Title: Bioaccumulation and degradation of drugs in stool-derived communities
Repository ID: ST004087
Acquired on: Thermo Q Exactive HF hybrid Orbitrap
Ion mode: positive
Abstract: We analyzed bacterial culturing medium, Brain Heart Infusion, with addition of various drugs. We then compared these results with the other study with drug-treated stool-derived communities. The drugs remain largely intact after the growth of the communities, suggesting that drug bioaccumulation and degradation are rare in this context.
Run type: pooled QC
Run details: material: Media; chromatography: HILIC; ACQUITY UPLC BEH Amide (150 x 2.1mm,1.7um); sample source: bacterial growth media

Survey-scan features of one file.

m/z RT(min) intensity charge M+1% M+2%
229.097 2.17 4.8e6 1 14 -
293.172 2.17 3.5e6 - - -
725.399 2.17 2.7e6 1 44 -
235.137 2.17 2.7e6 - - -
257.101 2.17 1.9e6 - - -
173.129 2.17 1.8e6 - - -
110.072 2.17 1.8e6 - - -
76.076 2.17 1.2e6 - - -
326.171 2.17 1.1e6 1 22 -
513.268 2.17 1.1e6 - - -
117.102 2.17 1.0e6 - - -
374.276 2.17 1.0e6 - - -
479.286 2.17 1.0e6 - - -
413.276 2.17 9.6e5 - - -
399.260 2.17 8.8e5 1 22 -
549.340 2.17 8.4e5 - - -
550.336 2.17 8.3e5 - - -
273.075 2.17 7.3e5 - - -
433.245 2.17 7.1e5 - - -
217.155 2.17 5.5e5 - - -
253.118 2.17 4.8e5 - - -
223.144 2.17 4.6e5 - - -
582.397 2.17 3.9e5 - - -
473.276 2.17 3.5e5 - - -
269.150 2.17 3.3e5 - - -
507.209 2.17 3.3e5 - - -
238.156 2.17 3.2e5 - - -
524.345 2.17 2.3e6 1 31 -
229.155 2.17 1.3e6 - - -
158.097 2.17 9.7e5 - - -
236.137 2.17 6.2e5 - - -
171.113 2.17 4.9e5 - - -
546.327 2.17 3.9e5 - - -
559.126 2.17 3.8e5 - - -
597.324 2.17 3.6e5 - - -
414.187 2.17 3.1e5 - - -
316.223 2.18 4.0e6 1 15 -
386.169 2.18 1.9e6 - - -
631.320 2.18 1.8e6 - - -
581.366 2.18 1.3e6 1 39 -
657.397 2.18 8.1e5 - - -
422.240 2.18 7.6e5 - - -
732.465 2.18 4.4e5 - - -
253.154 2.18 3.8e5 - - -
498.328 2.18 3.5e5 - - -
170.081 2.18 3.2e5 - - -
362.208 2.19 4.1e6 1 19 -
393.236 2.19 3.3e6 - - -
276.171 2.19 3.1e6 - - -
360.195 2.19 2.3e6 1 19 -
221.103 2.19 2.1e6 - - -
282.156 2.19 1.2e6 - - -
126.066 2.19 1.0e6 - - -
225.160 2.19 8.3e5 - - -
315.192 2.19 6.3e5 - - -
602.366 2.19 6.1e5 - - -
228.069 2.19 4.1e5 - - -
60.546 2.19 4.0e5 - - -
401.276 2.19 3.7e5 - - -
724.402 2.19 3.5e5 - - -
243.183 2.19 3.4e5 - - -
267.116 2.19 3.4e5 - - -
455.262 2.19 3.7e6 1 16 -
207.088 2.19 3.5e6 - - -
213.123 2.19 3.4e6 1 10 -
229.064 2.19 2.9e6 - - -
303.106 2.19 2.6e6 - - -
638.387 2.19 1.6e6 - - -
376.161 2.19 1.4e6 - - -
548.258 2.19 1.3e6 - - -
181.097 2.19 1.0e6 - - -
305.150 2.19 9.9e5 - - -
210.160 2.19 9.3e5 - - -
259.165 2.19 8.8e5 - - -
378.166 2.19 8.2e5 - - -
618.361 2.19 6.1e5 - - -
399.273 2.19 6.0e5 - - -
419.190 2.19 6.0e5 - - -
172.956 2.19 5.7e5 - - -
414.235 2.19 5.6e5 - - -
547.297 2.19 5.6e5 - - -
321.145 2.19 5.6e5 - - -
240.123 2.19 5.5e5 - - -
135.030 2.19 5.1e5 - - -
181.072 2.19 4.9e5 - - -
442.266 2.19 4.5e5 - - -
519.293 2.19 4.3e5 - - -
289.223 2.19 4.2e5 - - -
477.271 2.19 3.6e5 - - -
339.166 2.19 3.4e5 - - -
415.219 2.19 3.2e5 - - -
435.164 2.19 3.1e5 - - -
115.087 2.20 2.6e6 - - -
153.054 2.20 1.9e6 - - -
185.129 2.20 1.6e6 1 10 -
271.165 2.20 1.3e6 - - -
258.109 2.20 1.2e6 - - -
268.104 2.20 1.1e6 - - -
461.334 2.20 1.0e6 1 30 -
225.087 2.20 9.0e5 - - -
